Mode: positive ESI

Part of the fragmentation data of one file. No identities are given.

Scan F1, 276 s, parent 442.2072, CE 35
#m/z|интенсивность
152.072|1
203.111|2
223.992|8
224.006|16
248.154|3
248.171|7
266.164|19
266.182|38
267.089|1
285.076|2
344.010|1
344.971|2
381.967|1
383.007|17
383.038|30
400.013|27
400.047|9
401.016|4
401.050|6
424.152|1
424.212|100
425.178|8
425.216|13

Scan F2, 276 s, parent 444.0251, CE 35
#m/z|интенсивность
235.075|3
249.085|4
263.070|5
268.154|4
269.060|4
342.029|27
343.033|5
347.066|7
356.043|7
357.053|28
360.040|17
362.055|3
363.061|6
364.066|3
364.924|8
364.951|18
372.040|100
373.043|13
380.218|3
400.034|35
401.041|11
407.181|5
420.908|5
425.144|5
425.192|7
426.132|10
427.109|4
438.918|4

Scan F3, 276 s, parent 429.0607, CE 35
#m/z|интенсивность
208.028|5
226.039|2
234.007|9
252.018|23
270.029|9
300.076|6
309.039|4
324.931|2
331.984|2
341.081|4
354.028|100
355.032|12
359.091|44
360.095|6
363.164|2
372.039|17
373.043|3
377.102|4
385.071|45
386.074|6
386.932|10
387.935|2
390.050|2
399.187|2
403.081|12
404.087|3
411.051|4
429.060|10

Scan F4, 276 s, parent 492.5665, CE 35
#m/z|интенсивность
290.171|7
316.126|4
316.186|4
316.986|3
330.848|9
331.182|3
334.996|8
345.129|28
346.132|3
384.865|38
385.199|10
393.911|9
393.988|3
394.082|5
394.909|4
395.051|24
413.061|100
413.123|9
426.876|4
431.072|5
432.879|5
437.735|3
438.883|89
439.217|31
475.008|2
475.135|10
480.558|3
482.572|2

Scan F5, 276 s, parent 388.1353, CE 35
#m/z|интенсивность
152.071|100
153.074|6
186.106|13
212.092|6
212.128|4
213.076|11
213.123|3
241.031|3
267.080|2
269.111|5
287.985|3
302.949|7
327.991|2
328.103|46
329.106|4
343.034|2
343.977|2
345.029|2
346.002|4
347.946|12
360.956|2
361.044|2
364.950|2
365.956|3
369.853|3
369.924|4
371.095|2
371.228|6

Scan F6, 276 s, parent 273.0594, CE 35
#m/z|интенсивность
159.028|100
160.031|3
174.991|3
193.002|2
196.112|1
214.143|1
255.134|1

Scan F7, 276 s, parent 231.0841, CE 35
#m/z|интенсивность
85.030|18
150.059|4
151.062|2
152.074|100
174.087|3
213.082|2

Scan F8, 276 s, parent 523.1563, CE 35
#m/z|интенсивность
152.071|100
153.074|2
153.999|2
195.065|10
196.060|30
328.102|52
329.106|5
335.949|6
348.056|29
348.148|9
371.882|12
372.890|6
389.893|3
408.022|2
425.029|7
426.035|42
442.865|3
463.012|8
464.018|10
481.022|2
500.866|15
505.843|16
506.984|5
518.877|13

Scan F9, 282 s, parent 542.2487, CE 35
#m/z|интенсивность
173.055|6
244.093|20
286.140|100
287.143|12
343.161|13
366.086|20
391.911|27
409.925|5
444.026|13
445.032|13
455.216|14
455.550|9
461.220|16
461.554|13
462.928|4
484.889|10
485.222|8
497.891|49
498.225|41
498.559|14
499.736|6
503.894|24
504.228|18
504.563|5
513.230|6
530.240|7
530.573|7
536.245|10

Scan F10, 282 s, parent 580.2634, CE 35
#m/z|интенсивность
230.077|45
275.991|19
286.140|100
287.099|31
287.142|13
330.140|9
343.161|13
358.135|73
359.139|10
404.066|9
405.098|10
498.237|10
499.809|11
499.986|10
500.839|18
500.990|11
522.899|7
535.905|42
536.240|44
536.572|20
536.910|7
541.906|28
542.242|22
554.250|19
568.255|22
568.585|29
568.918|26
569.253|11

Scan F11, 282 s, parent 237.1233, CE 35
#m/z|интенсивность
148.101|5
175.057|100
176.045|3
176.065|3
196.941|2
219.080|38
220.046|5

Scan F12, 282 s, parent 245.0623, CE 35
#m/z|интенсивность
114.069|2
117.088|1
166.054|3
178.230|1
181.078|8
181.088|10
181.102|5
187.052|100
188.055|3
188.066|3
218.007|2
218.020|3
221.999|2
222.013|2
222.926|1
222.986|1
222.999|2
226.100|3
226.114|3
227.077|1
227.098|1
227.114|2
227.128|1
228.094|1
228.117|2
228.130|2
240.010|1
240.025|2

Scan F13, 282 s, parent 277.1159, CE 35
#m/z|интенсивность
205.141|1
216.082|2
216.096|2
232.053|100
232.995|2
233.095|2
259.028|52
260.011|9

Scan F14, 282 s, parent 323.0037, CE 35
#m/z|интенсивность
114.066|7
142.939|100
169.133|5
192.081|25
194.104|14
235.108|16
242.959|10
242.993|5
251.167|7
258.170|6
263.154|14
266.130|5
278.046|10
278.082|7
279.171|6
280.997|8
282.980|32
286.056|5
299.856|9
300.990|75
304.066|8
305.115|10
305.149|10
306.043|8
306.099|5
306.145|6
317.866|10
319.001|6

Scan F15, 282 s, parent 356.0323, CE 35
#m/z|интенсивность
164.922|3
180.069|24
180.105|8
180.142|9
235.086|8
239.180|1
250.928|1
257.925|1
258.054|31
258.072|67
259.075|6
259.094|1
276.009|1
276.023|1
276.064|48
276.083|100
277.086|7
284.999|4
285.018|6
309.167|5
309.189|6
313.177|1
313.201|3
314.770|1
327.188|5
327.210|1
338.006|10
338.033|18

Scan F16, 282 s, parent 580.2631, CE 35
#m/z|интенсивность
230.077|43
275.991|7
286.140|100
287.099|34
287.143|12
330.141|7
343.161|15
358.135|74
359.138|8
434.163|20
497.902|13
498.237|8
500.839|16
500.990|14
513.230|9
522.901|8
535.904|40
536.239|38
536.573|15
541.908|34
542.243|28
548.759|7
554.249|11
554.583|9
568.255|12
568.586|37
568.918|29
569.252|11

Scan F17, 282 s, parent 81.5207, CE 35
#m/z|интенсивность
56.965|15
61.008|9
70.013|52
79.018|100

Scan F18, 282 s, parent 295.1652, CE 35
#m/z|интенсивность
100.076|16
169.133|100
170.137|5
277.216|2

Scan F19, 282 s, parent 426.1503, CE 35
#m/z|интенсивность
136.062|3
137.046|4
182.045|4
182.081|7
199.071|3
217.082|24
228.050|6
232.083|3
245.077|100
246.080|6
250.107|7
251.088|3
251.102|5
306.852|4
327.941|5
328.960|8
345.952|4
346.002|4
363.118|3
364.063|5
372.119|3
390.130|5
403.905|6
408.024|6
408.054|7
408.140|35
409.144|4
421.915|4

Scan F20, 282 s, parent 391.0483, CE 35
#m/z|интенсивность
149.026|6
164.923|15
175.126|22
216.107|9
247.958|15
265.951|6
265.969|15
275.108|6
293.068|39
293.090|73
294.035|14
311.063|11
311.078|56
311.101|65
312.046|16
312.081|8
312.104|19
329.033|56
329.058|100
329.087|21
329.112|34
330.061|10
346.038|6
347.042|31
347.070|53
364.049|7
373.020|35
373.050|49

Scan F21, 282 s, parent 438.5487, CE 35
#m/z|интенсивность
132.044|12
150.055|4
262.107|7
263.052|4
263.089|4
263.102|4
263.139|4
280.964|4
281.113|4
287.985|5
293.054|5
300.134|17
323.036|5
326.086|6
330.848|20
331.182|7
338.084|4
339.974|6
359.055|17
372.859|6
378.862|13
379.196|4
384.865|100
385.199|30
395.020|19
402.165|6
420.873|6
426.876|8

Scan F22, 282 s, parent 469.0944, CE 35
#m/z|интенсивность
235.080|8
273.976|1
275.053|3
288.083|1
292.117|2
292.154|3
293.063|100
293.113|3
293.151|1
294.066|9
294.146|3
297.108|1
322.000|2
336.015|2
340.001|5
350.085|10
351.002|2
370.996|1
371.931|2
372.108|2
389.064|6
389.203|2
389.939|1
410.015|7
413.061|4
432.176|2
445.814|1
451.146|4

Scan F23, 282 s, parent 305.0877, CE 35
#m/z|интенсивность
101.062|2
111.046|2
129.051|100
130.061|8
173.048|2
287.132|1
287.152|1

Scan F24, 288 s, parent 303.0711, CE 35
#m/z|интенсивность
126.954|100

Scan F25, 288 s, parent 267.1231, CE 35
#m/z|интенсивность
86.096|16
129.066|3
130.050|1
132.102|9
136.062|3
186.998|1
188.070|1
203.079|2
214.086|2
217.987|1
221.038|1
221.128|6
222.113|1
223.101|8
224.001|1
226.002|1
236.109|1
244.120|100
245.113|13
248.092|1
248.128|2
249.088|4
249.123|3
249.135|2
250.072|1
250.107|4
250.143|2
258.118|10

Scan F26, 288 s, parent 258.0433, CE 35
#m/z|интенсивность
108.044|3
125.071|4
127.050|3
129.055|2
130.086|6
151.063|43
156.011|4
167.056|11
171.065|3
180.064|9
193.047|3
195.063|6
196.043|4
196.059|10
198.022|100
199.026|7
211.144|4
212.092|3
217.987|5
222.022|3
235.871|5
239.091|4
239.103|5
239.139|3
240.033|57
240.086|11
240.123|6
241.036|3

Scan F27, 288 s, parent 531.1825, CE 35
#m/z|интенсивность
152.071|3
168.066|2
186.076|22
204.064|2
204.087|100
205.090|5
275.991|3
289.060|2
300.836|2
328.103|2
349.082|1
350.903|3
354.941|12
355.001|2
355.100|7
355.950|31
368.912|2
373.012|2
373.953|4
379.979|2
380.119|10
380.987|2
391.963|4
433.007|18
434.009|4
451.015|2
451.898|15
513.964|4

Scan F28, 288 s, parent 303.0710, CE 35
#m/z|интенсивность
127.031|100

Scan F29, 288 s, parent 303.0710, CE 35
#m/z|интенсивность
126.972|100

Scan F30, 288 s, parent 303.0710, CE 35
#m/z|интенсивность
127.019|100
127.900|1

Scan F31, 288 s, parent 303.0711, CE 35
#m/z|интенсивность
126.963|100
127.921|5

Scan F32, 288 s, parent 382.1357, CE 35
#m/z|интенсивность
136.064|100
137.067|3
284.858|2
284.878|4
284.922|1
303.013|1
364.962|1

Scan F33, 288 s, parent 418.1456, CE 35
#m/z|интенсивность
182.082|100
183.085|5
357.998|1
358.113|2

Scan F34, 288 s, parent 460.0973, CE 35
#m/z|интенсивность
147.059|5
251.052|3
264.063|4
268.078|100
269.082|6
278.853|4
284.111|9
285.134|3
296.863|4
339.077|39
340.081|4
341.093|85
342.096|9
345.224|8
348.069|5
362.009|3
363.002|8
363.061|2
380.041|3
397.065|5
400.036|3
414.091|21
417.245|5
432.059|6
436.905|4
442.005|7
443.225|3
455.900|2

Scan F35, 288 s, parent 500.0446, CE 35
#m/z|интенсивность
324.013|3
324.144|1
324.905|2
325.089|19
380.095|100
381.099|13
402.023|4
402.077|7
403.026|2
420.003|7
421.006|1
421.037|4
441.001|8
459.011|2

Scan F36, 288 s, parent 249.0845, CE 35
#m/z|интенсивность
133.076|17
149.071|6
151.087|16
152.032|41
152.095|10
183.113|5
184.116|5
186.022|9
193.122|33
203.118|7
204.032|5
204.101|5
206.010|7
208.028|7
214.084|10
221.011|13
226.001|13
230.102|6
230.139|9
231.043|100
231.074|30
231.111|33
232.027|5
232.048|9
232.097|6
232.133|7
233.141|50
234.144|10

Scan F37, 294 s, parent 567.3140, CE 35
#m/z|интенсивность
195.113|2
213.123|13
214.126|1
310.176|100
311.179|9
323.208|2
327.068|2
337.187|4
355.197|6
392.145|1
405.918|2
409.011|1
438.271|5
447.085|1
452.250|2
487.053|1
487.961|1
517.757|1
549.302|2
559.215|2

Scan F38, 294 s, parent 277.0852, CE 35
#m/z|интенсивность
86.060|6
88.039|1
96.044|1
100.112|1
114.055|100
115.058|3
122.027|16
123.066|10
130.050|2
138.055|4
146.027|4
164.038|48
165.041|1
167.070|3
168.065|2
186.076|8
244.095|3
259.075|13
259.133|1
259.145|10
260.059|3
260.094|1
261.080|2
261.098|11
262.106|82
263.110|6

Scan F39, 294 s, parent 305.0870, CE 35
#m/z|интенсивность
101.062|10
111.046|9
130.061|98
132.105|11
147.080|17
175.076|37
241.130|6
241.145|6
261.169|100
265.015|15
265.033|14
269.123|6
269.142|6
270.136|10
270.154|13
282.970|5
282.989|5
283.025|11
283.045|12
287.121|8
287.132|30
287.154|28
288.113|6
288.133|9
288.146|15
288.166|20
291.980|6
292.001|5

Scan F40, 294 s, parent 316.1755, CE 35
#m/z|интенсивность
85.030|11
91.056|26
93.072|9
95.051|52
109.067|97
119.052|8
127.078|72
138.066|16
144.105|49
145.053|8
156.078|38
173.086|33
175.080|14
196.874|8
211.090|21
211.103|23
240.087|49
240.103|47
242.086|7
242.102|8
256.862|15
256.879|14
257.093|99
257.111|100
274.872|40
274.891|37
299.141|14
299.163|13

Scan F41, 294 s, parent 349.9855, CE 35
#m/z|интенсивность
121.029|1
174.053|1
221.129|1
226.001|4
230.122|1
252.018|1
267.990|2
268.993|1
269.991|6
288.002|1
289.059|1
305.967|1
308.986|1
309.039|1
309.886|1
310.012|1
326.995|2
327.851|2
331.170|2
331.873|1
331.975|42
332.124|1
332.978|4
333.058|1
345.006|1
349.985|100

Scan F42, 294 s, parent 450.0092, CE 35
#m/z|интенсивность
330.045|1
330.070|2
337.917|1
352.053|100
352.075|5
353.028|3
353.056|7
370.065|1
426.747|1
426.785|2
432.014|1
444.796|1

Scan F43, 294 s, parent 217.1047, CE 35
#m/z|интенсивность
70.065|3
84.081|3
98.060|5
107.049|3
135.044|11
136.076|7
137.079|3
155.070|3
155.987|2
170.081|7
172.043|5
173.997|11
174.055|2
176.972|2
181.049|28
182.053|2
190.087|2
194.997|5
198.076|37
198.112|16
199.060|100
199.108|3
199.144|3
199.977|2
200.038|2
200.063|4
200.092|5
200.128|5

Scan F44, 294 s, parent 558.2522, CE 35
#m/z|интенсивность
229.118|49
230.122|4
286.140|16
387.151|4
387.187|13
413.688|3
435.191|3
444.196|5
449.206|3
458.211|8
461.704|4
470.710|7
474.712|7
475.213|3
478.725|6
483.717|54
484.219|25
484.720|5
492.722|100
493.224|44
493.725|9
514.735|23
515.237|12
540.241|7
540.742|4
543.252|7
549.246|29
549.747|13

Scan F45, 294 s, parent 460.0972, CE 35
#m/z|интенсивность
147.059|5
264.063|4
268.078|100
269.082|5
283.105|14
284.111|12
285.135|5
287.985|5
296.864|7
309.022|7
327.032|20
339.078|37
340.081|4
341.093|83
342.096|10
362.091|38
362.909|4
363.002|6
363.095|7
380.038|4
380.101|16
397.066|4
414.092|21
427.895|6
428.230|4
442.008|5
442.048|33
443.051|4

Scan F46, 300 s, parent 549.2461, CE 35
#m/z|интенсивность
228.134|5
229.118|45
230.122|3
268.129|4
286.139|5
347.192|6
357.140|4
399.187|93
400.191|16
431.214|4
435.190|5
448.199|9
448.700|4
451.071|9
451.895|3
469.721|9
469.902|7
470.221|4
474.711|5
483.717|100
484.218|43
484.719|7
487.735|7
513.728|47
514.229|24
514.730|7
540.242|18
540.742|9

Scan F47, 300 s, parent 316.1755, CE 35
#m/z|интенсивность
85.030|2
91.056|4
93.072|2
95.051|8
109.067|14
127.078|12
138.066|3
144.105|7
155.066|100
156.077|6
173.085|5
175.080|2
211.090|4
211.103|4
240.087|8
240.102|7
242.086|6
242.102|6
256.862|2
256.879|2
257.093|16
257.111|4
274.872|5
274.891|5
298.134|3
298.155|3
299.141|11
299.163|11

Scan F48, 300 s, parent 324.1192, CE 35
#m/z|интенсивность
114.066|100
115.070|3
149.021|2
162.022|2
204.069|3
227.023|5
237.036|2
241.031|1
244.974|2
245.033|6
264.018|1
279.047|5
279.083|1
282.979|2
283.041|2
283.951|1
296.108|1
300.990|5
301.961|2
305.150|3
306.978|2
307.041|7

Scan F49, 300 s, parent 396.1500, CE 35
#m/z|интенсивность
141.020|14
184.100|7
202.100|27
202.112|68
219.055|5
220.052|39
220.066|95
220.110|36
220.123|78
221.069|9
231.041|28
231.056|67
232.059|6
248.083|11
266.076|14
266.094|29
297.968|22
297.989|43
317.020|6
342.129|6
354.951|10
360.112|43
360.141|77
361.145|10
372.929|9
372.961|15
379.125|60
379.156|100

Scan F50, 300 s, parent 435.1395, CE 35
#m/z|интенсивность
202.047|2
204.087|3
229.072|2
233.150|8
258.112|2
259.107|100
260.053|2
260.093|5
260.111|10
261.144|3
270.145|10
282.040|2
287.985|2
288.155|3
300.051|2
303.956|2
317.196|3
321.112|2
337.959|8
355.069|2
355.970|3
356.045|2
374.056|3
417.131|3
417.197|2
418.079|2
421.193|2
426.185|2

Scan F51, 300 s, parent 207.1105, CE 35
#m/z|интенсивность
76.076|8
120.081|7
147.044|9
148.076|6
160.112|28
161.060|6
161.096|8
162.055|20
162.091|6
165.065|7
166.032|100
166.086|10
167.002|7
167.016|21
179.003|6
179.118|7
183.982|9
185.013|21
188.092|7
188.128|11
189.055|14
189.066|6
189.091|6
189.102|12
190.018|12
190.050|15
190.086|12
203.023|6
